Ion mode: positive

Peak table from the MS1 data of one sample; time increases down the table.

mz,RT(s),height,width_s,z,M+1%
186.957,227,5.4e1,17,-,-
859.286,228,8.8e1,4,-,-
355.112,228,4.8e1,5,-,-
487.044,228,1.1e2,4,-,-
373.117,228,1.0e2,2,-,-
1343.295,228,7.0e1,4,1,74
829.146,228,6.1e1,4,1,60
174.971,228,5.6e1,5,-,-
993.727,229,1.6e2,2,2,81
673.102,229,1.5e2,3,-,-
792.211,229,1.3e2,3,-,-
666.099,229,1.2e2,4,-,-
414.071,229,1.1e2,3,2,49
801.673,229,1.0e2,2,-,-
602.074,229,1.0e2,2,-,-
378.015,229,9.4e1,3,-,-
1379.337,229,9.3e1,2,-,-
145.050,229,7.5e1,2,-,-
792.686,229,7.2e1,2,-,-
1213.246,229,6.6e1,2,-,-
1572.877,229,6.2e1,2,-,-
442.044,229,5.9e1,3,-,-
995.229,229,5.7e1,2,-,-
606.627,229,5.2e1,2,-,-
174.967,229,5.1e1,6,-,-
599.643,229,4.9e1,2,-,-
409.098,229,1.6e2,5,1,28
531.152,229,1.5e2,3,-,-
611.170,229,1.2e2,4,-,-
599.133,229,7.7e1,3,-,-
388.245,229,7.4e1,3,-,-
163.061,229,6.5e1,3,-,-
482.044,229,4.8e1,3,-,-
922.090,230,9.7e1,2,-,-
739.185,230,9.1e1,4,1,46
783.195,231,1.2e2,4,1,56
382.093,231,9.3e1,4,-,-
331.112,231,8.7e1,4,-,-
931.076,231,8.2e1,3,-,-
447.113,231,7.1e1,3,-,-
883.188,231,4.6e1,4,-,-
398.103,231,1.5e2,2,-,-
423.072,231,1.1e2,4,-,-
239.062,231,1.1e2,4,-,-
308.107,231,1.1e2,2,-,-
1010.022,231,1.1e2,3,-,-
452.023,231,1.1e2,3,-,-
381.100,231,7.3e1,4,-,-
1012.030,231,5.4e1,2,-,-
957.108,231,5.4e1,2,-,-
437.068,231,5.2e1,4,-,-
595.146,232,1.2e2,4,-,-
383.111,232,7.8e1,5,-,-
431.102,232,7.6e1,3,-,-
266.122,233,1.2e2,3,-,-
428.165,233,1.1e2,4,-,-
179.070,233,5.6e1,3,-,-
422.153,234,1.1e2,5,-,-
194.129,234,8.3e1,3,-,-
458.039,234,5.2e1,3,-,-
377.152,234,5.2e1,3,-,-
557.036,234,5.1e1,3,-,-
674.231,235,7.7e1,3,-,-
520.154,235,6.3e1,3,-,-
373.117,236,1.3e2,2,1,21
741.197,237,1.4e2,3,1,37
453.145,237,7.5e1,3,-,-
827.143,237,1.1e2,3,-,-
175.037,237,9.8e1,3,-,-
826.133,237,9.1e1,3,-,-
798.184,237,7.0e1,5,-,-
226.079,238,1.2e2,6,-,-
432.178,238,1.2e2,2,-,-
369.107,238,9.8e1,4,-,-
525.187,238,9.0e1,4,-,-
602.071,238,6.2e1,2,-,-
242.098,238,5.7e1,3,-,-
193.047,238,7.8e1,4,-,-
378.016,238,6.6e1,3,-,-
338.003,238,5.1e1,3,-,-
626.180,238,4.7e1,4,-,-
530.198,239,5.3e1,2,-,-
700.249,239,9.3e1,4,-,-
843.293,240,1.5e2,4,1,64
225.147,240,1.4e2,3,-,-
773.359,240,6.5e1,2,-,-
208.140,241,1.1e2,3,-,-
191.032,241,8.4e1,3,-,-
418.232,241,8.2e1,2,-,-
409.166,241,7.9e1,2,-,-
189.128,241,7.6e1,4,-,-
797.296,241,7.3e1,2,-,-
149.096,241,7.1e1,3,-,-
163.112,241,5.7e1,3,-,-
135.115,241,5.2e1,3,-,-
977.344,241,8.2e1,4,-,-
325.103,241,4.6e1,3,-,-
838.348,242,6.6e1,3,-,-
186.957,242,6.4e1,21,-,-
978.330,242,4.9e1,4,-,-
489.163,242,5.8e1,2,-,-
1359.294,243,6.7e1,4,1,68
128.951,243,5.9e1,13,-,-
493.148,244,6.6e1,3,-,-
503.174,244,7.7e1,4,-,-
130.006,245,5.2e1,5,-,-
158.002,247,9.8e1,35,-,-
128.952,247,5.7e1,19,-,-
361.138,248,6.8e1,3,-,-
596.154,248,6.3e1,4,-,-
1005.338,248,5.3e1,4,-,-
684.131,248,4.8e1,4,-,-
698.600,249,1.5e2,3,2,129
1396.212,249,6.2e1,4,-,-
1391.276,249,4.7e1,5,-,-
1375.282,249,1.6e2,3,1,62
1342.283,249,1.2e2,4,-,-
785.295,249,6.1e1,3,-,-
1341.272,250,8.8e1,4,-,-
1361.295,250,7.3e1,5,-,-
861.621,250,6.5e1,3,2,147
863.135,250,5.7e1,3,-,-
787.199,250,5.7e1,5,-,-
1360.290,250,4.9e1,5,-,-
517.084,250,1.5e2,3,-,-
327.062,250,1.2e2,3,-,-
707.029,250,1.2e2,2,-,-
420.995,250,9.4e1,4,-,-
706.019,250,9.3e1,3,-,-
180.042,250,8.1e1,3,-,-
192.040,250,7.3e1,5,-,-
422.003,250,6.1e1,4,-,-
359.055,250,5.2e1,3,-,-
1001.113,250,4.6e1,2,-,-
161.021,251,9.7e1,3,1,20
351.021,251,8.3e1,4,-,-
209.044,251,8.1e1,4,-,-
379.980,251,7.3e1,3,-,-
421.001,251,7.3e1,4,-,-
229.974,251,6.3e1,4,-,-
365.017,251,5.6e1,3,-,-
509.167,252,5.2e1,3,-,-
476.293,253,7.4e1,3,-,-
520.167,254,1.6e2,3,-,-
479.092,255,1.5e2,3,1,28
162.054,255,7.4e1,3,-,-
1020.256,256,1.5e2,2,1,82
461.080,256,1.3e2,3,-,-
417.063,256,1.3e2,3,-,-
376.036,256,9.9e1,5,-,-
109.028,256,8.2e1,5,-,-
971.178,256,6.9e1,4,-,-
249.059,256,6.6e1,3,-,-
290.081,256,6.5e1,3,-,-
418.061,256,6.2e1,3,-,-
105.018,256,6.0e1,3,-,-
213.041,256,5.3e1,3,-,-
377.046,256,1.3e2,4,-,-
347.093,256,5.5e1,3,-,-
553.157,256,5.2e1,3,-,-
443.077,256,5.2e1,3,-,-
450.108,258,1.5e2,5,-,-
102.014,258,4.6e1,14,-,-
757.194,259,8.3e1,4,-,-
463.109,259,6.7e1,3,-,-
237.192,260,1.3e2,2,-,-
945.326,261,4.7e1,4,-,-
793.173,262,5.6e1,5,-,-
808.128,262,5.5e1,4,-,-
315.128,263,9.6e1,3,-,-
520.317,263,6.4e1,3,-,-
130.008,263,4.9e1,16,-,-
644.212,263,4.7e1,4,-,-
186.958,264,5.5e1,4,-,-
512.191,264,1.1e2,7,-,-
771.211,264,6.6e1,4,-,-
219.096,265,7.7e1,3,-,-
534.981,265,7.2e1,4,-,-
455.022,265,1.4e2,4,1,43
482.061,265,5.7e1,3,-,-
426.072,265,4.9e1,4,-,-
205.042,266,1.6e2,4,-,-
398.105,266,1.6e2,3,-,-
421.003,266,1.1e2,3,-,-
177.047,266,1.1e2,4,-,-
878.164,266,1.1e2,3,1,78
934.077,266,9.0e1,3,-,-
207.056,266,8.7e1,3,-,-
931.088,266,6.8e1,4,-,-
883.154,266,5.0e1,3,-,-
437.061,266,4.7e1,4,1,33
206.048,266,1.5e2,5,-,-
161.078,266,1.4e2,4,-,-
421.009,266,9.9e1,3,-,-
423.052,266,9.1e1,3,-,-
144.067,266,6.1e1,4,-,-
269.056,266,5.6e1,3,-,-
453.023,266,5.4e1,3,-,-
422.011,266,5.3e1,3,-,-
431.104,266,5.1e1,5,-,-
